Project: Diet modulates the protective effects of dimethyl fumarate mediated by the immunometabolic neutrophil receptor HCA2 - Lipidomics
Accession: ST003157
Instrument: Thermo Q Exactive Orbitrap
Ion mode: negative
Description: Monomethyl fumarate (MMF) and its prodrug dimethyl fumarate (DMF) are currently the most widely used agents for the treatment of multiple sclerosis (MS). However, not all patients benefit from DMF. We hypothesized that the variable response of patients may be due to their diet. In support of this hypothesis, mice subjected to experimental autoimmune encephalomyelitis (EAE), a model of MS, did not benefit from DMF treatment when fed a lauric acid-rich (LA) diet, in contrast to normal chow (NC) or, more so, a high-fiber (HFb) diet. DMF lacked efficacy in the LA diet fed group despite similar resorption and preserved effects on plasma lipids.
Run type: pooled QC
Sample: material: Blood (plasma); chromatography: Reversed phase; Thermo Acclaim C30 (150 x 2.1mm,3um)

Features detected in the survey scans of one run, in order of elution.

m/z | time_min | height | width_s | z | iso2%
1876.344 | 16.93 | 7.8e4 | 6 | - | -
1808.358 | 16.93 | 7.1e4 | 9 | - | -
1672.382 | 16.93 | 6.8e4 | 6 | - | -
914.648 | 16.93 | 6.2e4 | 6 | 1 | -
938.629 | 16.93 | 5.6e4 | 5 | - | -
1182.560 | 16.93 | 5.6e4 | 9 | - | -
974.588 | 16.93 | 5.5e4 | 8 | - | -
970.669 | 16.93 | 5.2e4 | 6 | - | -
920.601 | 16.93 | 5.2e4 | 8 | - | -
972.590 | 16.93 | 5.0e4 | 6 | - | -
1196.629 | 16.93 | 4.7e4 | 9 | - | -
910.610 | 16.96 | 1.4e5 | 8 | 1 | -
978.597 | 16.96 | 9.4e4 | 9 | 1 | -
1128.641 | 16.96 | 7.5e4 | 6 | 1 | -
852.613 | 16.96 | 6.6e4 | 11 | - | -
888.716 | 16.96 | 5.9e4 | 8 | 1 | -
1114.573 | 16.96 | 5.3e4 | 9 | 1 | -
956.612 | 16.96 | 4.4e4 | 6 | - | -
955.607 | 16.96 | 3.3e4 | 6 | - | -
1171.783 | 16.98 | 6.0e4 | 11 | - | -
1092.589 | 16.98 | 3.5e4 | 6 | - | -
692.622 | 17.01 | 4.5e5 | 11 | 1 | -
646.616 | 17.01 | 2.6e5 | 10 | 1 | -
709.612 | 17.01 | 1.9e5 | 10 | 1 | -
682.593 | 17.01 | 1.5e5 | 11 | - | -
648.632 | 17.03 | 4.1e5 | 10 | 1 | 11
711.628 | 17.03 | 2.4e5 | 10 | 1 | -
684.611 | 17.03 | 2.2e5 | 10 | - | -
686.607 | 17.03 | 6.9e4 | 8 | 1 | -
1006.679 | 17.03 | 5.1e4 | 16 | 1 | -
938.691 | 17.06 | 2.3e5 | 19 | 1 | 20
976.739 | 17.06 | 4.6e4 | 9 | 1 | -
780.596 | 17.12 | 7.8e4 | 8 | 1 | 29
998.762 | 17.12 | 5.0e4 | 15 | 1 | 29
1147.784 | 17.14 | 5.0e4 | 13 | 1 | 42
738.666 | 17.14 | 3.7e4 | 14 | 1 | -
692.659 | 17.14 | 3.1e4 | 13 | - | -
622.617 | 17.16 | 3.9e5 | 10 | 1 | 10
685.614 | 17.16 | 2.9e5 | 10 | 1 | 11
681.627 | 17.16 | 1.1e5 | 10 | - | -
670.595 | 17.16 | 7.6e4 | 10 | - | -
698.614 | 17.16 | 4.5e4 | 8 | - | -
1619.407 | 17.16 | 3.1e4 | 8 | 1 | -
658.595 | 17.20 | 1.9e5 | 10 | 1 | 34
706.639 | 17.20 | 1.2e5 | 10 | 1 | -
810.643 | 17.20 | 8.2e4 | 13 | 1 | -
660.633 | 17.20 | 6.3e4 | 10 | 1 | -
696.610 | 17.20 | 4.2e4 | 10 | - | -
723.630 | 17.23 | 4.2e4 | 10 | 1 | -
844.647 | 17.23 | 3.4e4 | 17 | - | -
952.742 | 17.28 | 3.1e4 | 9 | 1 | -
982.677 | 17.30 | 5.4e4 | 16 | 1 | -
914.690 | 17.33 | 2.8e5 | 18 | 1 | 18
858.710 | 17.33 | 8.2e4 | 9 | - | -
555.480 | 17.33 | 6.5e4 | 8 | 1 | -
1050.665 | 17.33 | 4.1e4 | 14 | 1 | -
756.593 | 17.33 | 4.0e4 | 8 | 1 | -
863.716 | 17.33 | 3.5e4 | 13 | - | -
1118.652 | 17.33 | 3.1e4 | 14 | 1 | -
729.639 | 17.35 | 5.7e5 | 10 | 1 | 11
984.746 | 17.35 | 2.9e5 | 11 | 1 | -
677.553 | 17.35 | 1.9e5 | 10 | 1 | 16
780.636 | 17.35 | 7.5e4 | 11 | 1 | -
1052.732 | 17.35 | 6.6e4 | 10 | 1 | -
756.675 | 17.35 | 5.2e4 | 10 | 1 | -
830.547 | 17.35 | 5.1e4 | 10 | 1 | 40
794.555 | 17.35 | 4.2e4 | 10 | 1 | -
828.546 | 17.35 | 4.2e4 | 9 | 1 | -
726.664 | 17.35 | 3.7e4 | 11 | - | -
826.627 | 17.35 | 3.5e4 | 13 | 1 | -
1120.719 | 17.35 | 3.4e4 | 10 | 1 | -
779.539 | 17.39 | 1.2e5 | 8 | 1 | -
769.510 | 17.39 | 6.5e4 | 10 | 1 | 55
1010.762 | 17.42 | 1.3e5 | 15 | 1 | -
762.529 | 17.42 | 7.6e4 | 10 | 1 | -
694.638 | 17.42 | 6.9e4 | 14 | - | -
796.521 | 17.42 | 6.3e4 | 10 | 1 | 103
794.596 | 17.42 | 4.9e4 | 10 | 1 | -
748.611 | 17.42 | 4.2e4 | 7 | 1 | -
928.799 | 17.42 | 4.0e4 | 7 | 1 | -
1165.771 | 17.42 | 3.7e4 | 18 | 1 | -
716.541 | 17.42 | 3.5e4 | 10 | 1 | -
762.561 | 17.42 | 3.2e4 | 9 | 1 | -
724.650 | 17.45 | 6.4e4 | 10 | 1 | -
664.628 | 17.45 | 4.0e4 | 15 | 1 | -
873.712 | 17.50 | 5.0e5 | 17 | 1 | 17
941.700 | 17.50 | 1.3e5 | 17 | 1 | -
1009.688 | 17.50 | 9.0e4 | 13 | - | -
813.690 | 17.50 | 5.4e4 | 13 | 1 | -
1036.777 | 17.50 | 4.0e4 | 38 | 1 | -
784.628 | 17.52 | 7.1e4 | 17 | 1 | -
870.710 | 17.55 | 2.1e5 | 12 | 1 | 16
824.704 | 17.55 | 7.2e4 | 10 | 1 | -
1693.433 | 17.61 | 3.3e4 | 9 | 1 | -
960.751 | 17.63 | 3.6e5 | 13 | 1 | 22
1028.737 | 17.63 | 6.9e4 | 11 | 1 | 27
378.156 | 17.63 | 5.3e4 | 13 | - | -
812.661 | 17.63 | 4.6e4 | 13 | 1 | -
1191.788 | 17.63 | 4.4e4 | 24 | 1 | 32
1096.725 | 17.63 | 3.6e4 | 9 | 1 | -
986.765 | 17.67 | 2.2e5 | 15 | 1 | -
678.647 | 17.67 | 7.5e4 | 11 | 1 | -
1123.789 | 17.67 | 5.6e4 | 21 | 1 | 37
938.797 | 17.67 | 3.2e4 | 39 | - | -
834.647 | 17.70 | 5.4e4 | 9 | 1 | -
1048.768 | 17.70 | 4.6e4 | 15 | 1 | -
608.812 | 17.70 | 4.4e4 | 39 | - | -
1054.749 | 17.70 | 3.7e4 | 13 | 1 | -
690.816 | 17.70 | 3.6e4 | 34 | - | -
726.291 | 17.73 | 4.2e4 | 11 | 1 | -
900.714 | 17.73 | 3.6e4 | 22 | 1 | -
716.262 | 17.73 | 3.3e4 | 11 | - | -
554.841 | 17.73 | 3.1e4 | 15 | - | -
982.800 | 17.77 | 6.6e4 | 11 | 1 | 23
682.640 | 17.79 | 5.4e5 | 11 | 1 | 11
636.634 | 17.79 | 3.0e5 | 11 | 1 | 10
699.631 | 17.79 | 1.8e5 | 11 | 1 | 12
672.612 | 17.79 | 1.6e5 | 11 | 1 | 35
786.644 | 17.79 | 1.4e5 | 17 | 1 | 15
652.630 | 17.79 | 6.7e4 | 9 | 1 | -
720.657 | 17.79 | 5.5e4 | 9 | 1 | -
1149.804 | 17.79 | 4.1e4 | 27 | 1 | 36
874.693 | 17.91 | 7.8e4 | 23 | 1 | 18
680.659 | 17.94 | 1.4e5 | 11 | 1 | 11
726.665 | 17.94 | 1.3e5 | 13 | 1 | 17
716.636 | 17.94 | 5.2e4 | 10 | 1 | 34
676.800 | 17.94 | 4.4e4 | 37 | - | -
743.656 | 17.94 | 3.4e4 | 10 | 1 | -
793.554 | 17.97 | 3.8e5 | 10 | 1 | 16
836.657 | 17.97 | 7.2e4 | 11 | 1 | -
540.823 | 17.97 | 4.7e4 | 61 | - | -
622.827 | 17.97 | 3.6e4 | 33 | - | -
783.526 | 17.99 | 2.5e5 | 11 | 1 | 47
762.625 | 17.99 | 2.0e5 | 8 | 1 | -
776.544 | 17.99 | 1.7e5 | 11 | 1 | -
810.536 | 17.99 | 1.7e5 | 11 | 1 | 107
708.652 | 17.99 | 1.4e5 | 11 | 1 | -
738.664 | 17.99 | 1.3e5 | 9 | 1 | -
1334.244 | 17.99 | 1.1e5 | 6 | 1 | 86
942.813 | 17.99 | 1.1e5 | 10 | 1 | 32
730.556 | 17.99 | 9.9e4 | 11 | 1 | -
1344.273 | 17.99 | 9.2e4 | 8 | 1 | 50
808.615 | 17.99 | 8.5e4 | 9 | 1 | -
728.558 | 17.99 | 7.6e4 | 11 | 1 | -
776.576 | 17.99 | 7.4e4 | 11 | 1 | 74
710.667 | 17.99 | 5.5e4 | 13 | - | -
771.664 | 17.99 | 5.3e4 | 9 | 1 | -
807.570 | 17.99 | 5.0e4 | 6 | 1 | -
1351.177 | 17.99 | 4.9e4 | 6 | - | -
773.496 | 17.99 | 3.6e4 | 6 | 1 | -
1244.052 | 18.02 | 4.1e4 | 8 | 1 | -
744.786 | 18.02 | 3.7e4 | 19 | - | -
1004.771 | 18.04 | 9.9e4 | 9 | 1 | -
924.710 | 18.04 | 5.1e4 | 16 | 1 | 34
884.723 | 18.07 | 8.2e4 | 9 | 1 | 22
887.728 | 18.10 | 6.7e4 | 16 | 1 | 21
890.690 | 18.10 | 5.8e4 | 20 | 1 | -
812.659 | 18.13 | 3.8e4 | 10 | - | -
916.708 | 18.21 | 9.8e4 | 22 | 1 | 15
980.776 | 18.21 | 4.6e4 | 14 | 1 | -
1012.780 | 18.30 | 2.4e5 | 12 | 1 | -
1080.767 | 18.30 | 4.9e4 | 12 | 1 | -
1038.795 | 18.33 | 7.0e4 | 15 | 1 | -
726.648 | 18.33 | 4.1e4 | 9 | - | -
650.650 | 18.36 | 4.7e5 | 9 | 1 | 11
713.646 | 18.36 | 3.2e5 | 9 | 1 | 11
686.627 | 18.36 | 3.1e5 | 9 | 1 | 35
795.574 | 18.36 | 4.0e4 | 9 | 1 | -
1136.929 | 18.36 | 3.9e4 | 47 | - | -
666.645 | 18.36 | 3.7e4 | 10 | 1 | -
868.745 | 18.38 | 8.0e4 | 8 | 1 | -
1108.898 | 18.38 | 3.5e4 | 27 | - | -
740.682 | 18.41 | 7.7e4 | 13 | 1 | -
862.615 | 18.44 | 5.3e4 | 10 | 1 | -
694.675 | 18.47 | 7.9e4 | 13 | 1 | -
1151.821 | 18.47 | 6.1e4 | 15 | 1 | 25
985.801 | 18.49 | 3.6e4 | 17 | - | -
708.655 | 18.52 | 4.7e5 | 10 | 1 | 13
988.780 | 18.52 | 4.6e5 | 11 | 1 | 29
662.649 | 18.52 | 2.4e5 | 10 | 1 | 12
725.646 | 18.52 | 1.7e5 | 10 | 1 | 13
698.627 | 18.52 | 1.7e5 | 10 | 1 | 32
1056.767 | 18.52 | 9.4e4 | 11 | 1 | 35
1011.818 | 18.52 | 6.2e4 | 12 | 1 | -
1124.754 | 18.52 | 5.1e4 | 10 | 1 | 41
938.760 | 18.52 | 5.1e4 | 11 | 1 | -
1192.741 | 18.52 | 4.4e4 | 11 | 1 | 42
1260.728 | 18.52 | 3.4e4 | 11 | 1 | 46
1109.900 | 18.52 | 3.2e4 | 53 | - | -
1014.794 | 18.55 | 1.5e5 | 15 | 1 | -
1082.779 | 18.55 | 3.7e4 | 20 | 1 | -
977.905 | 18.57 | 5.5e4 | 7 | 1 | -
844.746 | 18.57 | 3.8e4 | 7 | - | -
1010.842 | 18.63 | 1.1e5 | 19 | - | -
1013.823 | 18.63 | 3.1e4 | 29 | - | -
394.893 | 18.67 | 1.3e5 | 36 | - | -
748.847 | 18.67 | 7.8e4 | 101 | - | -
816.835 | 18.67 | 7.0e4 | 98 | 1 | -
676.800 | 18.67 | 4.5e4 | 21 | - | -
952.810 | 18.67 | 4.1e4 | 100 | 1 | -
743.603 | 18.67 | 3.8e4 | 9 | - | -
666.844 | 18.70 | 1.2e5 | 130 | - | -
964.780 | 18.70 | 6.7e4 | 22 | 1 | -
408.909 | 18.70 | 5.8e4 | 20 | - | -
326.905 | 18.70 | 3.1e4 | 21 | - | -
991.797 | 18.74 | 4.7e4 | 34 | - | -
676.399 | 18.83 | 1.8e5 | 98 | - | -
648.369 | 18.83 | 1.3e5 | 57 | 1 | 37
704.431 | 18.83 | 1.1e5 | 98 | - | -
658.398 | 18.83 | 1.1e5 | 58 | 1 | 11
714.460 | 18.83 | 9.4e4 | 104 | - | -
678.397 | 18.83 | 7.3e4 | 82 | 1 | -
537.528 | 18.83 | 3.2e4 | 139 | - | -
680.661 | 18.86 | 8.2e4 | 8 | 1 | -
710.672 | 18.86 | 5.9e4 | 10 | 1 | -
505.502 | 18.90 | 8.2e4 | 10 | 1 | -
738.704 | 18.95 | 4.5e4 | 11 | 1 | -
722.672 | 19.03 | 9.5e4 | 12 | 1 | -
676.666 | 19.03 | 4.4e4 | 12 | 1 | -
712.644 | 19.03 | 3.1e4 | 12 | 1 | -
1040.811 | 19.05 | 9.0e4 | 11 | 1 | -
1109.901 | 19.05 | 4.1e4 | 37 | - | -
887.704 | 19.15 | 4.1e4 | 10 | 1 | -
1012.731 | 19.17 | 5.3e4 | 12 | 1 | 28
820.746 | 19.21 | 4.9e4 | 10 | 1 | -
1164.962 | 19.25 | 5.8e4 | 28 | 1 | 39
1042.827 | 19.25 | 5.1e4 | 26 | 1 | -
1192.993 | 19.25 | 4.9e4 | 39 | 1 | 37
846.762 | 19.25 | 3.6e4 | 11 | - | -
1126.902 | 19.25 | 3.5e4 | 31 | 1 | 74
1016.812 | 19.29 | 1.5e5 | 13 | 1 | -
1136.930 | 19.29 | 6.2e4 | 37 | 1 | 47
1108.898 | 19.29 | 5.2e4 | 39 | - | -
1084.799 | 19.29 | 3.7e4 | 16 | 1 | 54
966.795 | 19.32 | 4.6e4 | 13 | 1 | -
768.713 | 19.32 | 3.5e4 | 14 | 1 | -
722.707 | 19.32 | 3.4e4 | 8 | 1 | -
724.687 | 19.32 | 3.1e4 | 8 | - | -
732.462 | 19.36 | 6.3e4 | 101 | - | -
1013.824 | 19.36 | 4.4e4 | 36 | 1 | -
822.760 | 19.36 | 3.4e4 | 13 | - | -
999.726 | 19.43 | 1.7e5 | 9 | 1 | -
988.730 | 19.43 | 5.7e4 | 14 | 1 | -
992.813 | 19.43 | 3.7e4 | 22 | 1 | 48
938.795 | 19.52 | 4.7e4 | 77 | - | -
1019.831 | 19.52 | 3.4e4 | 14 | - | -
755.882 | 19.52 | 3.1e4 | 77 | - | -
714.846 | 19.54 | 1.7e5 | 62 | - | -
698.876 | 19.54 | 8.5e4 | 72 | - | -
1064.815 | 19.54 | 8.3e4 | 73 | - | -
986.799 | 19.54 | 5.7e4 | 119 | 1 | -
1146.818 | 19.54 | 4.3e4 | 70 | - | -
877.842 | 19.54 | 4.2e4 | 70 | - | -
1068.799 | 19.54 | 3.3e4 | 68 | - | -
792.863 | 19.59 | 3.6e5 | 73 | - | -
860.851 | 19.59 | 2.4e5 | 75 | 1 | -
806.879 | 19.59 | 2.0e5 | 76 | - | -
874.867 | 19.59 | 1.7e5 | 76 | 1 | -
942.855 | 19.59 | 1.4e5 | 72 | - | -
996.827 | 19.59 | 1.3e5 | 70 | - | -
850.823 | 19.59 | 8.9e4 | 109 | - | -
728.862 | 19.59 | 8.0e4 | 62 | - | -
673.879 | 19.59 | 8.0e4 | 89 | - | -
741.866 | 19.59 | 6.9e4 | 73 | - | -
796.850 | 19.59 | 6.8e4 | 74 | - | -
766.864 | 19.59 | 6.7e4 | 73 | 1 | -
725.880 | 19.59 | 6.3e4 | 76 | - | -
864.838 | 19.59 | 6.1e4 | 71 | - | -
716.844 | 19.59 | 5.9e4 | 62 | - | -
870.807 | 19.59 | 5.5e4 | 98 | - | -
809.854 | 19.59 | 5.2e4 | 65 | - | -
1132.802 | 19.59 | 4.8e4 | 71 | 1 | -
888.884 | 19.59 | 4.7e4 | 106 | - | -
1200.790 | 19.59 | 3.8e4 | 72 | - | -
905.067 | 19.59 | 3.6e4 | 76 | - | -
687.893 | 19.59 | 3.6e4 | 59 | - | -
780.879 | 19.59 | 3.5e4 | 75 | - | -
970.827 | 19.59 | 3.4e4 | 69 | - | -
782.834 | 19.63 | 1.2e5 | 74 | - | -
734.832 | 19.63 | 9.7e4 | 101 | - | -
802.819 | 19.63 | 7.2e4 | 104 | - | -
1078.831 | 19.63 | 5.9e4 | 75 | - | -
700.914 | 19.63 | 4.8e4 | 74 | 1 | -
898.832 | 19.63 | 4.2e4 | 70 | - | -
840.797 | 19.63 | 3.3e4 | 66 | - | -
530.868 | 19.66 | 7.2e4 | 127 | - | -
762.855 | 19.66 | 5.2e4 | 72 | - | -
700.481 | 19.66 | 4.6e4 | 111 | 1 | -
712.891 | 19.66 | 4.3e4 | 62 | - | -
704.819 | 19.66 | 3.8e4 | 63 | - | -
966.821 | 19.66 | 3.2e4 | 54 | - | -
852.820 | 19.66 | 3.2e4 | 70 | - | -
686.428 | 19.71 | 1.6e5 | 98 | 1 | 14
677.403 | 19.71 | 8.7e4 | 82 | - | -
742.491 | 19.71 | 5.6e4 | 117 | - | -
666.369 | 19.71 | 5.5e4 | 43 | 1 | -
830.843 | 19.71 | 4.9e4 | 71 | 1 | -
1044.841 | 19.71 | 4.8e4 | 41 | 1 | -
715.462 | 19.71 | 4.3e4 | 85 | - | -
700.445 | 19.71 | 3.9e4 | 101 | - | -
770.523 | 19.71 | 3.6e4 | 77 | - | -
848.867 | 19.71 | 3.4e4 | 58 | - | -
565.558 | 19.71 | 3.4e4 | 136 | - | -
724.876 | 19.75 | 4.8e5 | 77 | - | -
862.688 | 19.75 | 1.1e5 | 8 | - | -
918.811 | 19.75 | 8.2e4 | 73 | 1 | 33
932.827 | 19.75 | 5.5e4 | 79 | - | -
694.867 | 19.75 | 5.1e4 | 72 | - | -
884.823 | 19.75 | 5.0e4 | 98 | - | -
772.808 | 19.75 | 3.6e4 | 69 | - | -
834.853 | 19.80 | 5.2e4 | 67 | - | -
705.434 | 19.80 | 4.7e4 | 98 | - | -
706.429 | 19.80 | 4.1e4 | 82 | - | -
760.494 | 19.80 | 3.5e4 | 93 | - | -
784.832 | 19.84 | 4.9e4 | 76 | - | -
626.877 | 19.84 | 4.0e4 | 64 | - | -
558.888 | 19.84 | 3.5e4 | 57 | - | -
640.843 | 19.84 | 3.2e4 | 63 | - | -
680.859 | 19.89 | 8.2e4 | 104 | 1 | -
632.926 | 19.89 | 6.1e4 | 59 | - | -
544.883 | 19.89 | 5.3e4 | 89 | - | -
619.906 | 19.89 | 4.5e4 | 64 | - | -
636.830 | 19.89 | 4.3e4 | 59 | - | -
551.917 | 19.89 | 3.4e4 | 60 | - | -
598.856 | 19.94 | 1.3e5 | 108 | 1 | -
612.871 | 19.94 | 8.2e4 | 108 | - | -
684.919 | 19.94 | 6.4e4 | 78 | - | -
874.793 | 19.94 | 5.2e4 | 17 | - | -
462.880 | 19.94 | 4.2e4 | 94 | - | -
602.915 | 19.98 | 4.2e5 | 81 | - | -
670.903 | 19.98 | 3.0e5 | 75 | 1 | -
605.890 | 19.98 | 1.1e5 | 77 | - | -
564.938 | 19.98 | 5.7e4 | 62 | - | -
562.900 | 19.98 | 5.0e4 | 62 | - | -
738.891 | 20.03 | 2.6e5 | 77 | 1 | -
537.902 | 20.03 | 1.1e5 | 64 | - | -
648.856 | 20.03 | 6.5e4 | 63 | - | -
752.906 | 20.03 | 6.5e4 | 74 | - | -
1094.897 | 20.03 | 5.3e4 | 27 | - | -
568.841 | 20.03 | 3.6e4 | 60 | - | -
1066.890 | 20.08 | 7.9e4 | 11 | 1 | 32
793.868 | 20.08 | 4.9e4 | 79 | - | -
768.902 | 20.08 | 3.7e4 | 70 | - | -
807.883 | 20.08 | 3.5e4 | 56 | - | -
644.904 | 20.08 | 3.5e4 | 66 | - | -
820.895 | 20.12 | 5.7e4 | 77 | - | -
1000.813 | 20.12 | 4.6e4 | 73 | - | -
1054.785 | 20.12 | 4.3e4 | 60 | - | -
902.841 | 20.12 | 4.0e4 | 76 | - | -
668.368 | 20.12 | 3.6e4 | 104 | - | -
1119.909 | 20.16 | 9.2e4 | 24 | 1 | 36
1187.896 | 20.16 | 3.6e4 | 22 | 1 | -
1024.859 | 20.16 | 3.4e4 | 74 | - | -
603.918 | 20.21 | 5.0e4 | 83 | - | -
442.895 | 20.21 | 4.9e4 | 82 | - | -
496.950 | 20.21 | 3.9e4 | 84 | - | -
469.914 | 20.21 | 3.4e4 | 86 | - | -
452.924 | 20.25 | 3.4e5 | 82 | - | -
316.948 | 20.25 | 1.4e5 | 84 | - | -
1002.852 | 20.25 | 6.7e4 | 8 | 1 | -
519.150 | 20.25 | 4.2e4 | 106 | - | -
1080.903 | 20.30 | 3.3e4 | 11 | - | -
1390.052 | 20.39 | 4.8e4 | 14 | 1 | 38
978.851 | 20.44 | 2.8e5 | 11 | 1 | -
593.589 | 20.44 | 4.3e4 | 95 | 1 | -
409.311 | 20.44 | 4.0e4 | 171 | 1 | -
952.837 | 20.48 | 1.5e5 | 13 | 1 | -
438.099 | 20.48 | 4.0e4 | 89 | - | -
428.070 | 20.48 | 3.2e4 | 46 | - | -
954.850 | 20.52 | 1.4e5 | 13 | 1 | -
1094.920 | 20.52 | 9.8e4 | 11 | - | -
512.879 | 20.52 | 6.1e4 | 79 | - | -
876.802 | 20.52 | 5.8e4 | 13 | 1 | -
944.818 | 20.52 | 3.2e4 | 16 | - | -
928.836 | 20.57 | 2.3e5 | 19 | 1 | -
578.869 | 20.57 | 2.2e5 | 19 | 1 | 33
860.849 | 20.57 | 2.0e5 | 16 | - | -
646.857 | 20.57 | 1.8e5 | 19 | - | -
782.832 | 20.57 | 1.2e5 | 16 | - | -
630.886 | 20.57 | 9.1e4 | 16 | - | -
616.930 | 20.57 | 8.4e4 | 84 | - | -
592.885 | 20.57 | 7.9e4 | 19 | - | -
660.873 | 20.57 | 7.7e4 | 16 | - | -
673.876 | 20.57 | 7.5e4 | 16 | 1 | -
769.089 | 20.57 | 5.5e4 | 19 | - | -
837.077 | 20.57 | 5.2e4 | 16 | - | -
705.431 | 20.57 | 4.7e4 | 16 | - | -
741.864 | 20.57 | 4.4e4 | 16 | - | -
700.912 | 20.57 | 4.2e4 | 16 | - | -
793.866 | 20.57 | 4.2e4 | 16 | - | -
561.562 | 20.57 | 4.1e4 | 11 | - | -
784.830 | 20.57 | 4.0e4 | 16 | - | -
945.827 | 20.57 | 3.8e4 | 16 | - | -
694.399 | 20.57 | 3.4e4 | 16 | 1 | 74
712.889 | 20.57 | 3.4e4 | 16 | - | -
1427.995 | 20.57 | 3.4e4 | 24 | 1 | -
807.881 | 20.57 | 3.1e4 | 16 | - | -
1121.922 | 20.61 | 2.6e5 | 24 | 1 | 31
510.882 | 20.61 | 1.8e5 | 82 | - | -
1189.909 | 20.61 | 7.9e4 | 24 | 1 | 28
